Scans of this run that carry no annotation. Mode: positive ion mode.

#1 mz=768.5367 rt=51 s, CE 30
60.0561  17;
85.0853  19;
92.1049  30;
102.0920  100;
184.1693  32;
216.2024  23;
304.2394  27;
768.5310  58

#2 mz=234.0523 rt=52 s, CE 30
59.0613  20;
78.9492  9;
92.1048  22;
133.0045  31;
133.9884  28;
135.9739  10;
151.0153  37;
151.9991  17;
157.0038  28;
174.0302  54;
175.0150  49;
175.9993  23;
192.0414  100;
194.0085  16;
209.9022  12

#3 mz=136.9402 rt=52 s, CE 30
95.0860  100;
109.0654  75;
109.1017  60

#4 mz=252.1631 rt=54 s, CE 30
84.0812  88;
88.0556  100;
88.8671  80;
100.9444  88;
229.2153  97

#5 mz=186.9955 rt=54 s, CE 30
56.6056  9;
57.7314  9;
60.8749  10;
61.4417  11;
63.4442  9;
69.6851  9;
104.9928  100;
134.1892  10;
156.7803  11;
169.6372  13;
171.6541  14

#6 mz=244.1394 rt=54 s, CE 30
54.0558  3;
90.1241  3;
101.0087  23;
113.8984  3;
119.0192  100;
124.0247  8;
137.0294  28;
142.0347  55;
143.0559  7;
160.0451  19;
161.0657  90;
179.0762  44;
184.0817  9

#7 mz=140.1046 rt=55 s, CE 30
56.9657  9;
57.9356  5;
62.9116  5;
74.0971  8;
97.0505  7;
98.9757  100;
98.9846  16;
111.0659  8;
114.0899  5;
116.9723  54;
116.9860  63;
134.9964  32;
140.1056  26

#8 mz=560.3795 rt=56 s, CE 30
87.0447  17;
92.1049  19;
134.9613  15;
163.1114  37;
193.0866  18;
219.1742  100;
249.1479  46;
305.2104  34

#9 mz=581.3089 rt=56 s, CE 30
60.9380  31;
62.9821  32;
82.0330  42;
92.1019  100;
99.0321  40;
100.9263  36;
141.0579  36;
165.1371  39;
223.9745  42;
362.7641  43;
451.3724  37;
581.3080  73

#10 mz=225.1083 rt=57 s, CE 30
59.9337  2;
72.9848  2;
85.1021  2;
88.9669  2;
92.1019  4;
101.0086  13;
119.0192  50;
124.0244  10;
137.0295  15;
142.0349  100;
143.0554  2;
160.0455  23;
161.0658  44;
164.0054  2;
165.0517  4;
179.0759  16;
184.0822  3

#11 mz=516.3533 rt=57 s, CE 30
55.0034  17;
62.9346  19;
163.1110  46;
193.0860  48;
219.1743  100;
249.1484  84;
299.8577  24;
305.2107  47;
378.6867  24

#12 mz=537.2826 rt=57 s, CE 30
50.9941  24;
73.8862  28;
86.0067  30;
92.1001  38;
92.1052  71;
277.7992  30;
537.2807  100

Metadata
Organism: Homo sapiens
Mass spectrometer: Thermo Q Exactive Orbitrap
Sample: extract: MeOH:MeCN:H2O (5:3:2); material: cultured CD34+-derived reticulocytes; method: lipidomics, positive mode
Data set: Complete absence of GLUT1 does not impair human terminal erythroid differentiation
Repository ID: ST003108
